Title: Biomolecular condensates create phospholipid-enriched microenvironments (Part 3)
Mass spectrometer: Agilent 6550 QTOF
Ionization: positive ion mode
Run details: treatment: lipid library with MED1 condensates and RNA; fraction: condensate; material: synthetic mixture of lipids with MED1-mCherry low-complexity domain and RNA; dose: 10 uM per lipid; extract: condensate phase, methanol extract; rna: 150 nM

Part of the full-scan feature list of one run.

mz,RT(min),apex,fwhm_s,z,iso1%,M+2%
336.327,1.53,1.2e6,9,1,23,-
350.324,1.53,2.0e5,8,1,23,-
333.300,1.53,9.5e4,7,-,-,-
334.310,1.53,8.5e4,15,1,29,-
324.290,1.53,6.9e4,9,-,-,-
462.416,1.53,6.7e4,5,-,-,-
348.290,1.53,5.2e4,11,-,-,-
860.683,1.53,4.7e4,4,-,-,-
319.298,1.53,4.1e4,8,-,-,-
372.238,1.53,3.6e4,11,-,-,-
404.337,1.53,3.3e4,3,-,-,-
370.332,1.55,1.5e5,8,1,23,-
368.316,1.55,1.2e5,11,1,25,-
298.274,1.55,1.1e5,8,1,25,-
422.384,1.55,8.9e4,7,1,28,-
366.301,1.55,7.1e4,13,1,25,-
436.400,1.55,4.7e4,5,-,-,-
263.235,1.55,3.5e4,38,-,-,-
414.322,1.55,3.5e4,7,-,-,-
394.354,1.56,9.0e5,7,1,22,4
294.207,1.56,5.1e5,5,1,21,-
377.326,1.56,3.2e5,7,1,19,-
448.364,1.56,2.5e5,4,1,26,-
508.458,1.56,1.9e5,5,1,31,-
266.212,1.56,1.7e5,5,-,-,-
296.258,1.56,8.9e4,11,1,25,-
277.181,1.56,8.4e4,5,-,-,-
308.295,1.56,7.6e4,7,1,23,-
312.216,1.56,6.3e4,4,-,-,-
354.229,1.56,5.1e4,6,-,-,-
408.368,1.56,4.6e4,7,-,-,-
249.185,1.56,4.4e4,4,-,-,-
492.390,1.58,3.0e5,5,1,27,7
506.442,1.58,1.5e5,6,1,31,-
380.338,1.58,9.1e4,6,1,30,-
372.347,1.58,7.2e4,7,1,22,-
282.279,1.58,6.7e4,12,1,24,-
256.227,1.58,4.7e4,10,-,-,-
363.310,1.58,3.7e4,6,-,-,-
466.411,1.59,2.5e5,5,1,28,-
280.264,1.59,1.7e5,8,1,24,-
480.426,1.59,1.4e5,5,1,29,-
458.349,1.59,8.1e4,6,1,27,-
564.448,1.59,4.4e4,5,-,-,-
220.170,1.59,3.9e4,17,-,-,-
228.196,1.61,1.1e6,8,1,14,1
536.416,1.61,1.9e5,5,1,31,-
420.332,1.61,1.4e5,7,-,-,-
452.395,1.61,1.2e5,6,1,25,-
211.169,1.61,5.9e4,9,-,-,-
193.158,1.61,4.9e4,9,-,-,-
330.032,1.61,3.6e4,7,-,-,-
438.380,1.63,2.0e6,5,1,25,4
552.484,1.63,3.5e5,4,1,33,-
550.468,1.63,2.0e5,5,1,34,-
443.337,1.63,4.4e4,6,-,-,-
95.085,1.63,3.7e4,19,-,-,-
422.352,1.63,3.4e4,4,-,-,-
524.452,1.65,2.8e5,4,1,30,-
424.363,1.65,2.7e5,5,1,26,7
279.093,1.65,1.4e5,5,1,22,-
502.374,1.65,1.4e5,4,1,31,-
294.178,1.65,1.0e5,12,-,-,-
608.474,1.65,8.6e4,4,-,-,-
214.180,1.65,7.9e4,7,1,16,-
343.188,1.65,6.3e4,4,-,-,-
386.326,1.65,5.8e4,12,-,-,-
471.379,1.65,5.1e4,5,1,33,-
123.080,1.65,3.6e4,13,-,-,-
510.437,1.66,3.5e5,5,1,27,-
496.421,1.66,1.6e5,4,1,27,-
464.358,1.66,7.7e4,4,-,-,-
580.443,1.66,7.7e4,4,-,-,-
200.164,1.66,7.0e4,5,-,-,-
488.360,1.66,3.9e4,4,-,-,-
294.241,1.66,3.8e4,6,-,-,-
773.589,1.66,3.2e4,8,-,-,-
482.406,1.68,2.9e6,5,1,26,4
596.511,1.68,6.0e5,4,1,35,-
362.059,1.68,4.6e5,4,1,14,17
208.046,1.68,3.0e5,4,-,-,-
181.026,1.68,2.7e5,4,-,-,-
468.390,1.68,2.6e5,4,1,30,-
594.494,1.68,1.7e5,4,1,37,-
288.253,1.68,1.1e5,4,-,-,-
179.019,1.68,1.1e5,5,-,-,-
198.052,1.68,9.2e4,4,-,-,-
518.361,1.68,7.3e4,4,-,-,-
514.055,1.68,6.8e4,4,-,-,-
487.361,1.68,4.6e4,4,-,-,-
437.373,1.68,3.8e4,5,-,-,-
402.321,1.68,3.8e4,5,-,-,-
526.432,1.70,2.7e6,4,1,27,5
640.536,1.70,6.3e5,3,1,39,-
554.463,1.70,3.0e5,4,1,30,-
612.505,1.70,2.7e5,3,-,-,-
512.416,1.70,2.5e5,3,-,-,-
568.479,1.70,2.4e5,3,-,-,-
540.447,1.70,1.4e5,4,-,-,-
546.400,1.70,1.1e5,3,-,-,-
569.097,1.70,9.1e4,4,-,-,-
584.473,1.70,8.6e4,4,-,-,-
371.291,1.70,5.4e4,4,-,-,-
258.206,1.70,4.0e4,7,-,-,-
454.374,1.70,3.2e4,4,-,-,-
570.458,1.71,1.8e6,4,1,31,-
343.260,1.71,1.2e6,4,1,19,-
728.589,1.71,5.6e5,3,1,44,-
684.562,1.71,5.4e5,4,1,39,-
656.531,1.71,2.4e5,4,-,-,-
556.442,1.71,1.8e5,3,-,-,-
642.516,1.71,1.4e5,5,-,-,-
216.196,1.71,1.0e5,3,-,-,-
154.086,1.71,6.7e4,53,-,-,-
628.499,1.71,6.6e4,4,-,-,-
614.485,1.73,1.0e6,4,1,34,8
700.557,1.73,1.9e5,4,1,38,-
257.222,1.73,6.2e4,5,-,-,-
444.379,1.73,4.1e4,30,-,-,-
315.080,1.74,5.2e6,43,1,10,-
772.615,1.74,4.0e5,5,1,47,-
331.054,1.74,1.4e5,26,1,12,8
600.469,1.74,9.5e4,5,1,35,-
329.244,1.74,9.1e4,4,-,-,-
59.059,1.74,8.8e4,46,-,-,-
686.543,1.74,6.1e4,6,-,-,-
678.479,1.74,4.4e4,5,-,-,-
410.267,1.78,2.7e5,6,1,23,-
658.511,1.79,7.0e5,5,1,36,9
744.584,1.79,2.0e5,5,1,41,-
317.084,1.79,1.0e5,44,-,-,-
816.642,1.81,4.4e5,5,1,47,12
644.495,1.81,8.1e4,5,1,31,-
730.570,1.81,4.3e4,4,-,-,-
722.506,1.81,4.2e4,6,-,-,-
236.041,1.81,3.2e4,11,-,-,-
551.504,1.83,6.9e4,12,1,41,-
702.537,1.84,3.5e5,8,1,41,10
788.610,1.86,1.1e5,7,1,44,13
216.114,1.91,5.5e4,5,-,-,-
321.315,1.91,4.6e4,29,1,31,-
860.668,1.93,1.7e5,13,1,49,15
307.113,1.93,3.9e4,23,-,-,-
335.330,1.93,3.1e4,23,-,-,-
251.237,1.94,5.5e4,24,1,22,-
236.164,1.94,3.6e4,75,-,-,-
241.216,1.94,3.4e4,22,-,-,-
237.112,1.96,3.8e5,23,1,14,-
221.117,1.96,1.3e5,22,1,17,-
287.195,1.96,3.6e4,11,-,-,-
255.231,1.96,3.2e4,29,-,-,-
297.242,1.96,3.1e4,54,-,-,-
293.175,1.98,1.4e6,29,1,17,-
308.207,1.98,1.2e5,18,-,-,-
277.181,1.98,8.0e4,33,-,-,-
325.201,1.98,7.4e4,30,1,33,-
209.117,1.98,5.6e4,28,-,-,-
269.211,1.98,3.7e4,39,1,31,-
209.161,1.98,3.6e4,33,-,-,-
227.198,1.98,3.5e4,8,-,-,-
353.233,1.98,3.4e4,33,-,-,-
310.202,1.99,7.3e5,39,-,-,-
311.199,1.99,1.6e5,46,-,-,-
773.590,1.99,1.1e5,102,1,63,-
238.144,1.99,8.8e4,48,-,-,-
291.181,1.99,5.6e4,20,-,-,-
269.247,1.99,3.4e4,32,-,-,-
294.206,2.01,3.6e5,52,-,-,-
292.190,2.01,8.8e4,68,-,-,-
219.138,2.01,7.9e4,50,1,26,-
165.054,2.01,4.8e4,47,-,-,-
260.164,2.02,3.6e4,24,-,-,-
746.563,2.04,1.5e5,18,1,43,12
351.227,2.04,5.0e4,43,-,-,-
354.229,2.06,5.7e4,58,1,25,-
381.986,2.08,9.0e4,40,1,14,35
227.182,2.08,5.3e4,17,-,-,-
832.636,2.09,5.6e4,16,1,46,-
674.463,2.09,5.5e4,58,-,-,-
312.212,2.09,4.4e4,63,-,-,-
230.175,2.09,3.9e4,31,-,-,-
289.140,2.09,3.5e4,17,-,-,-
212.164,2.11,5.3e4,30,-,-,-
276.195,2.11,3.2e4,49,-,-,-
146.081,2.14,7.8e4,15,-,-,-
792.629,2.19,1.7e5,50,1,56,-
904.694,2.19,1.1e5,16,1,50,15
346.010,2.24,4.0e4,35,-,-,-
168.102,2.26,3.7e4,12,-,-,-
488.410,2.27,1.5e5,7,1,31,-
420.345,2.32,1.7e5,7,1,28,-
876.662,2.34,4.0e4,15,1,51,-
250.987,2.37,1.1e5,43,-,-,-
516.209,2.39,3.7e5,8,1,26,12
208.170,2.39,1.6e5,27,-,-,-
521.164,2.39,8.5e4,8,1,26,11
276.268,2.39,6.7e4,12,1,22,-
502.193,2.39,6.7e4,8,1,28,-
304.299,2.39,3.5e4,16,1,24,-
288.181,2.41,4.9e4,25,-,-,-
